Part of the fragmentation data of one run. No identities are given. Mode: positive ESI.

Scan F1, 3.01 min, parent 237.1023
mzs: [104.0684, 194.1328, 208.0969, 209.1021, 220.1248]
intensities: [10, 100, 10, 13, 9]

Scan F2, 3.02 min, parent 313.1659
mzs: [84.9971, 89.0941, 97.1065, 153.1773, 181.0411, 189.8967, 227.1561, 230.1047, 239.2928, 252.0068, 253.2185, 254.3040, 255.1669, 257.3074, 263.2071, 267.2812, 271.1130, 277.2090, 280.1522, 281.2397, 295.2613, 295.9339]
intensities: [58, 14, 19, 28, 18, 11, 17, 12, 35, 13, 62, 52, 100, 46, 12, 17, 48, 16, 49, 96, 80, 20]

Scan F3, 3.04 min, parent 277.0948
mzs: [121.1239, 125.1199, 135.1345, 149.1574, 151.1256, 163.2065, 165.1072, 172.1839, 179.2300, 193.0431, 195.1160, 203.1166, 205.0157, 217.0811, 218.2320, 219.2272, 231.0353, 231.9044, 241.3033, 245.1850, 259.1458, 260.0938]
intensities: [17, 8, 27, 14, 10, 7, 7, 6, 7, 9, 13, 88, 11, 23, 13, 39, 23, 9, 10, 12, 100, 19]

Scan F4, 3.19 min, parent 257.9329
mzs: [86.1116, 98.9705, 111.0217, 135.9952, 170.1809, 173.0169, 177.1430, 186.1861, 190.0846, 194.1328, 198.2281, 198.9469, 200.1314, 209.1986, 216.9006, 229.1317, 230.1928, 238.1439, 239.1966, 240.1060, 241.1713, 242.2105]
intensities: [8, 9, 10, 17, 9, 10, 8, 11, 17, 18, 50, 12, 11, 9, 94, 9, 9, 56, 32, 100, 63, 29]

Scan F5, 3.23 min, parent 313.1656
mzs: [96.0354, 107.9985, 117.8853, 137.8925, 152.8298, 187.1797, 196.0106, 230.1407, 239.2343, 254.1374, 255.8903, 257.2471, 271.1668, 272.1530]
intensities: [4, 5, 4, 5, 4, 4, 4, 12, 8, 7, 30, 13, 100, 10]

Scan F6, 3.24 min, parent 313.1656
mzs: [83.0874, 85.0903, 95.0699, 109.0911, 110.9769, 123.1555, 153.1258, 173.1284, 181.1022, 183.2154, 221.2357, 230.9748, 239.2069, 253.1219, 255.1769, 257.3092, 269.1337, 271.2507, 277.3026, 281.1280, 295.1037, 296.1004]
intensities: [11, 8, 6, 8, 7, 8, 7, 5, 8, 9, 6, 7, 23, 11, 95, 23, 9, 29, 14, 15, 100, 16]

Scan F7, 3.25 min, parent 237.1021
mzs: [103.9746, 105.0375, 132.1093, 133.0172, 153.1014, 177.1575, 179.1389, 181.2049, 191.2429, 194.0600, 195.2125, 200.1471, 201.2220, 208.0565, 209.1955, 218.0797, 219.1575, 220.0681]
intensities: [37, 6, 17, 6, 5, 5, 9, 8, 5, 100, 5, 8, 11, 5, 12, 5, 53, 15]

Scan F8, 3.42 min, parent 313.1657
mzs: [80.9783, 111.1046, 123.0625, 125.0593, 137.1360, 169.1198, 181.0658, 183.2205, 221.2592, 225.0814, 239.2631, 253.2036, 254.3201, 255.2225, 257.2534, 271.2965, 277.2571, 281.2172, 283.2238, 285.1505, 295.2143, 296.1358]
intensities: [12, 5, 17, 7, 10, 13, 10, 5, 10, 7, 34, 23, 6, 21, 41, 24, 14, 17, 7, 12, 100, 8]

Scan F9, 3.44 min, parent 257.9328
mzs: [85.0124, 99.0331, 103.0145, 141.1062, 155.1653, 156.1725, 183.1720, 184.2056, 186.0694, 188.0072, 199.0892, 200.2477, 213.1883, 215.0577, 216.1762, 217.0269, 222.1053, 222.9910, 230.0641, 234.9538, 240.2339, 241.1533]
intensities: [100, 22, 8, 10, 48, 25, 18, 9, 13, 9, 21, 10, 9, 9, 24, 43, 8, 9, 48, 8, 94, 60]

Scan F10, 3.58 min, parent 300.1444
mzs: [107.1409, 199.1630, 212.1655, 241.1182, 244.0719, 254.1678, 255.2609, 264.0044, 265.2675, 272.2032, 282.1487, 283.1013, 284.0190]
intensities: [5, 6, 5, 7, 13, 7, 8, 6, 5, 7, 51, 100, 8]

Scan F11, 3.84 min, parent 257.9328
mzs: [59.0887, 104.0599, 137.1091, 140.9622, 172.0448, 183.2086, 198.0142, 199.1810, 200.1720, 201.1688, 213.1132, 215.1899, 217.0120, 223.2352, 226.1968, 234.9267, 239.2009, 240.1086, 241.1857]
intensities: [6, 8, 4, 4, 4, 12, 12, 26, 7, 4, 7, 4, 34, 9, 100, 5, 52, 43, 57]

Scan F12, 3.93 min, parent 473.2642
mzs: [231.1832, 313.3058, 325.3004, 329.0262, 339.3288, 341.2860, 363.2830, 365.2226, 371.1504, 377.2214, 379.2770, 409.7125, 413.2588, 414.9063, 417.2259, 419.2404, 427.3737, 428.7103, 437.2581, 454.4334, 455.2992, 473.2713]
intensities: [4, 5, 4, 5, 4, 5, 7, 7, 11, 13, 4, 7, 10, 5, 6, 4, 6, 4, 43, 10, 100, 13]

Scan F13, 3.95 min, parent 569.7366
mzs: [345.0591, 348.2455, 365.3728, 371.2139, 397.4035, 401.3592, 471.0818, 471.8042, 473.0660, 484.8741, 507.0957, 508.7772, 511.3584, 512.2597, 513.1093, 524.6345, 525.6241, 526.4404, 551.3576, 552.3915, 553.4103, 560.9141]
intensities: [7, 8, 6, 11, 11, 6, 87, 100, 6, 14, 26, 22, 12, 37, 6, 7, 8, 8, 50, 45, 15, 18]

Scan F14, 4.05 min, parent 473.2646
mzs: [125.1292, 227.2146, 267.1276, 313.1820, 329.0780, 339.2279, 353.1228, 360.7720, 371.0990, 377.2318, 381.3503, 388.2367, 413.3970, 415.2242, 417.3166, 419.3834, 428.2425, 432.3885, 437.3103, 454.8319, 455.4767, 456.3354]
intensities: [9, 14, 9, 14, 8, 11, 10, 10, 30, 8, 8, 21, 31, 13, 21, 8, 10, 14, 64, 48, 100, 29]

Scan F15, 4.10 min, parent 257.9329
mzs: [86.1194, 99.1037, 158.9390, 160.0652, 163.1692, 165.2080, 171.0297, 174.0766, 177.1896, 179.1630, 183.0896, 186.1873, 196.9287, 198.0096, 201.1659, 213.0564, 216.7585, 223.0257, 226.2578, 228.0639, 240.1424, 241.1949]
intensities: [15, 9, 38, 13, 10, 11, 12, 23, 27, 11, 16, 15, 13, 22, 10, 20, 85, 14, 15, 13, 100, 84]

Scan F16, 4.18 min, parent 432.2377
mzs: [223.0691, 244.9712, 279.1241, 320.9773, 377.0147, 378.3118, 387.1705, 396.2273, 396.9877, 413.3700, 414.2574, 415.1707]
intensities: [4, 5, 8, 13, 21, 7, 10, 81, 6, 14, 74, 100]

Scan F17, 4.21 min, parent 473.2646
mzs: [207.1623, 279.1809, 299.1775, 317.2485, 345.2939, 353.1168, 357.1702, 371.3327, 372.4460, 377.2903, 388.1639, 413.0293, 413.8231, 415.0847, 417.3908, 425.1290, 427.3746, 431.7898, 437.3808, 454.3923, 455.2623, 456.3452]
intensities: [6, 6, 9, 6, 12, 9, 21, 10, 8, 10, 8, 28, 17, 15, 13, 6, 13, 6, 52, 23, 100, 9]

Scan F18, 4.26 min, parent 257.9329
mzs: [85.0878, 99.0200, 102.1080, 117.0445, 147.0195, 159.0297, 171.0436, 172.1320, 176.1433, 179.1636, 183.1049, 187.2102, 197.1133, 197.9717, 199.0387, 211.1880, 225.0768, 226.1367, 229.9344, 239.1248, 240.0500, 241.1160]
intensities: [4, 9, 7, 4, 7, 6, 5, 6, 8, 4, 7, 8, 14, 7, 6, 5, 5, 7, 16, 37, 46, 100]

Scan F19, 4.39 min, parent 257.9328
mzs: [98.9806, 129.0772, 137.0116, 138.0268, 145.0197, 151.0591, 159.0422, 167.9203, 187.1146, 198.1278, 211.8135, 215.1572, 221.0660, 226.2083, 228.9828, 230.0184, 234.8575, 239.1164, 240.2363, 241.2286]
intensities: [7, 16, 6, 8, 7, 8, 5, 9, 25, 7, 17, 5, 10, 4, 5, 9, 9, 42, 43, 100]

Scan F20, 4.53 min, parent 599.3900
mzs: [159.0205, 165.9992, 184.0870, 202.0345, 216.0186, 298.1185, 302.1321, 385.1925, 416.1688, 459.2446, 467.2671, 499.2039]
intensities: [4, 6, 59, 4, 65, 100, 25, 26, 5, 11, 37, 85]

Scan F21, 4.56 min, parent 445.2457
mzs: [143.9368, 230.1553, 266.0114, 284.8707, 300.1425, 343.1304, 346.9159, 359.0323, 364.8350, 385.3089, 391.2701, 399.3233, 409.3108, 427.3196, 445.2451]
intensities: [16, 21, 21, 97, 34, 50, 19, 22, 48, 42, 27, 50, 57, 100, 94]

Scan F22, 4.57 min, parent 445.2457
mzs: [196.9739, 284.9441, 315.0208, 331.2523, 333.0482, 343.1524, 346.9836, 385.0429, 399.2814, 409.2127, 417.2269, 426.3494, 427.2325, 428.3052, 429.0083, 433.2670, 445.2500]
intensities: [4, 7, 4, 5, 13, 5, 6, 10, 8, 21, 5, 9, 100, 16, 68, 6, 5]

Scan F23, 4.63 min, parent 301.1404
mzs: [106.0649, 240.2327, 245.0796, 301.1431]
intensities: [1, 19, 1, 100]

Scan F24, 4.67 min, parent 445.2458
mzs: [341.1270, 343.1579, 347.1634, 382.2500, 385.1550, 385.9967, 387.1220, 399.4139, 401.3770, 409.3446, 417.4598, 427.2354, 428.2278, 429.0807, 436.7844]
intensities: [7, 9, 8, 4, 11, 4, 11, 9, 6, 20, 6, 100, 11, 56, 5]

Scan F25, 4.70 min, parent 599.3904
mzs: [166.0124, 184.1129, 216.0404, 298.2266, 302.3379, 385.2698, 467.3337, 499.2775, 501.1754, 514.1614, 541.3120, 543.1895, 581.1734, 582.4157, 590.8853]
intensities: [6, 46, 15, 100, 8, 22, 12, 39, 15, 5, 5, 5, 12, 6, 9]

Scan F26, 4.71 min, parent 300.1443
mzs: [113.1346, 170.1747, 186.1222, 200.0333, 240.2478, 241.0608, 255.2976, 256.0374, 265.2387, 282.1698, 283.2326]
intensities: [6, 5, 5, 12, 16, 7, 6, 4, 5, 44, 100]

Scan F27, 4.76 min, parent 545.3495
mzs: [91.9301, 107.8504, 117.9970, 184.0740, 307.8904, 371.1654, 372.2281, 375.1668, 377.1977, 384.8218, 464.7903, 482.7946, 485.1044, 528.2372]
intensities: [13, 13, 17, 43, 15, 15, 14, 13, 18, 14, 71, 33, 100, 14]

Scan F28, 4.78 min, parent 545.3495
mzs: [279.2619, 285.0296, 303.0859, 370.9493, 375.2024, 387.2050, 399.3000, 425.1045, 446.9377, 460.2826, 471.2130, 481.5900, 485.0053, 486.4568, 501.2616, 502.2856, 503.0245, 509.1894, 510.4581, 526.7086, 527.4196, 528.3819]
intensities: [18, 7, 7, 7, 13, 9, 9, 11, 12, 7, 12, 11, 100, 23, 8, 9, 9, 18, 9, 31, 64, 25]

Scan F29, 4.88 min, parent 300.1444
mzs: [107.9526, 168.1281, 169.0892, 180.0706, 190.1812, 196.8953, 198.2250, 200.0413, 202.1258, 209.9858, 224.2700, 240.1136, 241.1149, 244.1023, 250.8147, 253.2244, 255.1853, 256.9349, 258.3000, 271.1977, 282.2053, 283.2247]
intensities: [6, 8, 8, 6, 6, 7, 9, 15, 9, 6, 6, 33, 8, 14, 7, 5, 8, 5, 9, 10, 84, 100]

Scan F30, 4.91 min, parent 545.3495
mzs: [227.0963, 227.9529, 315.6696, 321.2466, 357.1496, 371.2139, 397.0990, 447.0308, 457.2584, 458.2185, 482.1910, 485.1852, 486.2099, 487.2407, 491.4022, 499.1871, 501.3910, 503.0145, 509.4334, 526.3614, 527.3371, 528.0624]
intensities: [8, 10, 9, 8, 8, 10, 11, 9, 14, 8, 9, 98, 10, 17, 9, 9, 24, 9, 23, 10, 100, 27]

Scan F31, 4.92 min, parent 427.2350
mzs: [226.8853, 306.8521, 328.8340, 399.3290, 409.3090, 409.8069]
intensities: [9, 18, 100, 5, 9, 6]

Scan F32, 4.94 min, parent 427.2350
mzs: [111.0383, 128.9866, 267.2711, 269.1992, 287.2974, 295.1125, 315.2894, 328.9433, 338.1382, 343.2286, 347.1108, 357.3858, 367.1656, 369.1019, 383.0534, 391.2134, 399.4899, 409.3098, 410.3541]
intensities: [5, 5, 5, 53, 13, 5, 6, 23, 5, 13, 4, 4, 13, 4, 7, 17, 6, 100, 21]

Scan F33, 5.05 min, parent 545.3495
mzs: [96.0805, 97.0840, 122.0365, 129.1494, 131.0685, 205.1142, 242.7880, 424.4646, 426.7169, 472.8811, 485.1102]
intensities: [100, 32, 5, 5, 5, 5, 6, 5, 5, 6, 8]

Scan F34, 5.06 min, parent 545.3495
mzs: [247.1976, 357.1453, 369.3694, 371.3887, 375.3147, 393.0843, 394.1914, 399.2743, 446.9874, 447.8396, 449.1737, 450.2781, 484.4468, 485.1670, 487.0919, 489.2386, 503.0881, 526.6720, 527.5033, 528.2352, 536.3399, 545.3550]
intensities: [14, 20, 13, 12, 13, 12, 29, 14, 16, 12, 15, 19, 20, 100, 42, 31, 24, 23, 73, 16, 19, 31]

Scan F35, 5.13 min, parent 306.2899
mzs: [100.0964, 108.1489, 122.0978, 123.0774, 125.1191, 126.1436, 204.1183, 207.2042, 221.0266, 224.0073, 242.1729, 243.2749, 246.2718, 248.1825, 260.3080, 271.2964, 274.1367, 277.2678, 278.2926, 288.1989, 289.2405, 291.2949]
intensities: [5, 6, 5, 7, 38, 4, 5, 28, 9, 8, 9, 7, 6, 11, 8, 10, 5, 5, 10, 100, 26, 7]

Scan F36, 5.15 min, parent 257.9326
mzs: [117.1515, 120.9151, 137.1498, 159.1219, 168.1817, 170.0936, 173.1922, 183.0768, 184.1144, 190.1780, 194.1774, 194.9206, 199.1002, 211.2692, 215.2682, 216.1741, 216.9778, 222.9786, 226.2517, 235.0037, 240.1966, 241.2342]
intensities: [6, 39, 15, 7, 6, 20, 5, 7, 7, 14, 6, 6, 12, 6, 19, 5, 49, 5, 5, 22, 100, 64]

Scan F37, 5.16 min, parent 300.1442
mzs: [101.0844, 110.9713, 127.0448, 169.0195, 194.2325, 200.1275, 212.0577, 222.9420, 226.2773, 234.2213, 237.1534, 238.1313, 240.1858, 253.2876, 254.1712, 258.0224, 264.1386, 265.1633, 272.2118, 282.2829, 283.0687, 284.0022]
intensities: [17, 15, 17, 10, 23, 28, 7, 9, 9, 11, 11, 9, 28, 10, 20, 14, 15, 15, 15, 100, 99, 30]

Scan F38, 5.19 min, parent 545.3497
mzs: [168.0642, 212.1469, 247.1002, 261.3161, 295.1275, 309.2290, 357.1561, 359.2818, 389.2131, 417.4307, 450.2455, 485.2069, 487.2261, 489.1365, 503.0762, 508.9558, 510.1353, 512.1115, 526.2142, 527.2470, 535.9674, 536.8871]
intensities: [24, 19, 20, 16, 14, 17, 23, 14, 22, 31, 14, 57, 46, 42, 18, 21, 14, 15, 32, 100, 22, 23]

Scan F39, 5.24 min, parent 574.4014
mzs: [261.2157, 271.2747, 375.1707, 381.0183, 411.8377, 413.7758, 456.3207, 493.7401, 533.0642, 542.4824, 556.4466]
intensities: [42, 43, 64, 41, 38, 100, 38, 71, 63, 38, 45]

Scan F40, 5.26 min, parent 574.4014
mzs: [135.1451, 369.2450, 385.3704, 431.1243, 441.3366, 459.4692, 475.9468, 487.3031, 488.3775, 498.3808, 510.3522, 511.1338, 511.9544, 519.3535, 531.3471, 532.5167, 537.6110, 538.7208, 555.5068, 556.5080, 557.3597, 565.3682]
intensities: [8, 9, 11, 12, 7, 7, 19, 26, 15, 7, 9, 9, 10, 10, 7, 9, 7, 13, 59, 100, 52, 24]

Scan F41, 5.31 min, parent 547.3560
mzs: [123.8894, 133.0851, 136.9315, 191.1419, 234.9084, 252.9199, 284.8705, 305.1415, 306.8528, 368.8062, 386.8182, 396.4103, 466.7901, 493.0755, 524.2689]
intensities: [6, 7, 9, 6, 15, 10, 100, 6, 49, 9, 25, 7, 14, 6, 6]

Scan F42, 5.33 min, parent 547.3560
mzs: [284.7986, 305.1852, 323.0353, 417.0963, 433.3561, 437.2832, 448.9540, 475.3524, 486.0700, 487.1906, 488.2933, 489.2759, 491.1578, 499.5554, 501.2385, 505.2810, 511.3901, 516.8720, 528.3035, 529.3410, 530.3189, 538.3737]
intensities: [11, 6, 10, 8, 8, 7, 40, 12, 8, 60, 14, 6, 9, 8, 7, 8, 18, 7, 17, 84, 100, 15]

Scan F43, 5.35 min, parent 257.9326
mzs: [83.0740, 97.0509, 101.0117, 110.1203, 111.0563, 133.0959, 159.1479, 168.8740, 171.2211, 180.1060, 186.9709, 197.0532, 198.9327, 203.1785, 204.9831, 212.8394, 223.2086, 225.2784, 230.1941, 239.2374, 240.1969, 241.1337]
intensities: [7, 12, 6, 6, 6, 6, 15, 16, 7, 19, 10, 47, 6, 6, 7, 9, 14, 9, 9, 46, 100, 56]

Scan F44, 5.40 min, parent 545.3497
mzs: [132.0617, 167.9807, 231.0528, 322.9972, 357.0574, 405.2993, 415.1085, 425.2037, 431.1815, 443.1958, 459.1595, 467.2020, 485.0843, 487.0354, 489.0943, 491.4416, 501.3057, 506.1891, 516.1325, 527.1605, 527.9610, 536.4447]
intensities: [17, 20, 11, 14, 14, 19, 27, 12, 14, 16, 16, 10, 38, 18, 19, 16, 10, 11, 19, 100, 19, 22]

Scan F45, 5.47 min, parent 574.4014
mzs: [319.1826, 386.3531, 418.8683, 445.3668, 463.8580, 475.4370, 476.3084, 477.2157, 482.3069, 487.2337, 489.2485, 510.4008, 511.3373, 514.1276, 515.1436, 516.2394, 520.2926, 539.2725, 555.3351, 556.3559, 557.2750, 565.2399]
intensities: [8, 6, 5, 5, 6, 7, 5, 13, 6, 11, 5, 6, 13, 7, 10, 6, 6, 16, 41, 84, 100, 26]

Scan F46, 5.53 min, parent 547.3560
mzs: [96.0954, 98.9788, 133.0857, 141.9554, 178.8945, 234.9075, 252.9203, 284.8705, 292.2349, 302.8984, 306.8521, 323.1558, 340.3315, 368.8056, 386.8173, 409.3592, 466.7870]
intensities: [5, 5, 16, 6, 6, 10, 15, 100, 14, 5, 43, 7, 5, 10, 21, 5, 11]

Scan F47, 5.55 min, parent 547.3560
mzs: [284.9006, 305.2098, 323.1994, 333.1561, 417.3899, 449.0153, 459.3991, 473.3027, 485.3677, 487.1129, 488.3949, 489.2748, 493.3748, 511.4885, 529.2175, 530.3273, 538.4838]
intensities: [19, 4, 4, 4, 4, 27, 5, 5, 6, 42, 8, 9, 8, 13, 87, 100, 9]

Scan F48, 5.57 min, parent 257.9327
mzs: [90.0115, 141.1594, 159.1091, 171.1837, 184.2285, 186.0109, 187.0496, 195.1784, 197.1742, 198.0824, 200.1565, 201.0292, 210.2658, 212.1556, 216.1332, 216.9832, 222.2665, 227.0308, 229.0685, 230.2632, 235.0065, 241.1810]
intensities: [15, 8, 15, 13, 30, 7, 27, 9, 22, 10, 10, 19, 15, 15, 27, 31, 8, 11, 21, 26, 12, 100]

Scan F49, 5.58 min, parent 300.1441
mzs: [95.1316, 113.1144, 136.9208, 168.0446, 179.1630, 186.9213, 200.0531, 215.1445, 225.1625, 228.0880, 239.1182, 240.2739, 242.1389, 254.0174, 256.0969, 259.0273, 264.1405, 265.1703, 281.0585, 282.1104, 283.2231, 291.0800]
intensities: [9, 9, 6, 10, 5, 15, 30, 32, 6, 12, 7, 6, 7, 10, 7, 15, 23, 17, 18, 71, 100, 24]

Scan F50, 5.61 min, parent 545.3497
mzs: [131.9294, 146.8880, 184.0748, 321.1851, 387.3787, 419.1837, 433.3815, 460.3852, 464.9001, 476.9645, 482.5862, 485.1548, 487.2020, 489.1052, 498.4202, 499.4013, 509.2544, 522.3094, 526.7122, 527.4146, 528.2504, 536.3029]
intensities: [12, 20, 10, 10, 8, 7, 7, 7, 7, 7, 7, 14, 14, 13, 7, 9, 9, 8, 9, 100, 15, 19]

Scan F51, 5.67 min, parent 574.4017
mzs: [139.1093, 148.8321, 184.0678, 202.1177, 375.1719, 392.0519, 413.7753, 533.0588, 540.2166, 556.4528]
intensities: [55, 58, 44, 43, 49, 56, 76, 100, 43, 77]

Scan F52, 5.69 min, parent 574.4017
mzs: [320.3360, 377.2263, 403.4031, 475.9837, 477.0712, 487.3183, 489.2320, 497.3230, 511.1778, 514.0282, 516.1895, 529.3933, 530.2250, 536.4168, 538.3534, 539.2706, 541.3975, 545.3517, 555.4067, 556.3519, 557.3128, 565.7037]
intensities: [8, 7, 8, 14, 17, 11, 10, 8, 14, 19, 7, 7, 7, 8, 7, 12, 7, 12, 77, 100, 67, 9]

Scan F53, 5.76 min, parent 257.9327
mzs: [132.1060, 133.0809, 138.0485, 158.9733, 171.0959, 173.0671, 176.1122, 177.0711, 186.1621, 196.1115, 196.9897, 197.9931, 202.2090, 212.1728, 215.1869, 222.2751, 223.0164, 226.2125, 229.0746, 239.1673, 240.1742, 241.2327]
intensities: [19, 13, 30, 15, 11, 14, 12, 11, 11, 16, 28, 14, 13, 17, 16, 17, 16, 11, 11, 59, 78, 100]

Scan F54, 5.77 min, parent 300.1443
mzs: [105.9568, 140.1011, 177.0905, 197.0090, 214.1631, 221.1667, 241.1127, 242.2741, 243.1751, 244.2538, 254.2443, 258.1084, 264.1753, 265.2095, 272.2115, 282.2036, 283.1319]
intensities: [8, 6, 4, 15, 8, 12, 9, 8, 8, 11, 11, 7, 12, 17, 9, 100, 50]

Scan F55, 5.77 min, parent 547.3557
mzs: [133.0859, 177.1122, 184.8593, 234.9082, 284.8701, 289.1714, 293.8265, 297.0745, 306.8513, 313.3265, 343.1290, 356.2604, 386.8196, 408.7853, 449.1036, 455.1850, 466.7805, 469.7127]
intensities: [19, 6, 5, 9, 100, 6, 7, 5, 58, 6, 6, 5, 25, 5, 7, 12, 13, 6]

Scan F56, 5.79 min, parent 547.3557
mzs: [284.7851, 323.1446, 417.2510, 449.1270, 459.3604, 463.1467, 473.3832, 475.2878, 487.1458, 488.1464, 489.1518, 503.1304, 505.1631, 511.3545, 512.3467, 528.3986, 529.3740, 530.3182, 538.2142, 538.9577]
intensities: [11, 5, 5, 7, 7, 4, 7, 8, 59, 8, 6, 7, 8, 12, 5, 8, 62, 100, 42, 18]

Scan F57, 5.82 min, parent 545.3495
mzs: [184.0619, 227.0341, 271.2346, 276.3477, 357.2005, 385.2751, 387.3985, 399.1208, 408.6813, 440.4847, 444.2709, 447.2429, 451.1852, 459.1143, 460.0930, 483.5221, 485.4198, 486.3669, 509.3714, 526.3267, 527.3553, 528.3350]
intensities: [5, 7, 8, 5, 7, 5, 8, 25, 6, 9, 8, 17, 11, 6, 8, 5, 40, 11, 6, 31, 100, 17]

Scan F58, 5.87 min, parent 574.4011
mzs: [101.1281, 104.9641, 106.8945, 111.9699, 139.1118, 270.3321, 283.0613, 366.3395, 375.1700, 405.0632, 469.7559, 533.0614]
intensities: [47, 37, 42, 42, 48, 40, 44, 47, 100, 43, 41, 52]

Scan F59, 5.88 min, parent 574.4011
mzs: [385.3250, 431.3033, 435.3000, 459.3722, 464.3806, 481.0796, 487.3445, 489.0707, 511.1772, 512.2894, 515.1740, 516.2441, 519.2876, 529.2236, 530.1671, 537.5043, 538.3578, 539.2524, 542.2615, 555.5170, 556.3875, 557.3644]
intensities: [10, 16, 8, 8, 6, 12, 17, 9, 17, 6, 16, 8, 12, 13, 7, 7, 13, 10, 10, 64, 100, 43]

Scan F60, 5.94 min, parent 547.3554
mzs: [269.1474, 373.2919, 431.2204, 433.3123, 448.9268, 475.0101, 475.7925, 487.1835, 488.1593, 511.2910, 528.5807, 529.3585, 530.3181, 537.7553, 538.4487]
intensities: [4, 4, 6, 6, 6, 9, 5, 80, 15, 11, 18, 100, 68, 28, 96]

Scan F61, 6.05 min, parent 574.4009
mzs: [195.1190, 291.0346, 395.2301, 425.4735, 436.3484, 457.3711, 475.3124, 481.1588, 486.8011, 487.7992, 488.8681, 509.5080, 511.3053, 513.9446, 515.0344, 516.1404, 518.3696, 538.4217, 539.3005, 555.4257, 556.4397, 557.3580]
intensities: [13, 16, 18, 13, 14, 22, 14, 13, 28, 44, 39, 13, 24, 22, 16, 22, 15, 14, 13, 76, 100, 36]

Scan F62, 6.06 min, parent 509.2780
mzs: [283.1733, 339.3050, 411.2875, 424.2255, 447.2682, 449.2533, 450.1171, 453.2046, 454.2767, 467.1411, 473.5398, 490.3790, 491.3834, 492.2811, 509.2742]
intensities: [3, 8, 4, 2, 2, 7, 5, 53, 12, 3, 4, 6, 22, 8, 100]

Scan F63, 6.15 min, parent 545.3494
mzs: [167.9704, 173.1960, 186.2366, 223.9332, 343.2415, 371.3232, 395.3668, 404.3349, 446.4556, 469.2484, 471.3661, 481.8106, 482.4302, 484.2005, 485.0607, 486.3592, 487.2876, 501.5297, 509.4131, 526.2840, 527.4554, 528.2348]
intensities: [7, 8, 7, 8, 11, 8, 7, 9, 6, 6, 18, 6, 11, 11, 87, 6, 19, 7, 33, 20, 100, 14]

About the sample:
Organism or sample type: Homo sapiens
Acquired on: LTQ Velos ETD
Clinical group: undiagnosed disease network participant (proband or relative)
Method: LC-MS/MS lipidomics positive mode
Material: blood plasma
Study: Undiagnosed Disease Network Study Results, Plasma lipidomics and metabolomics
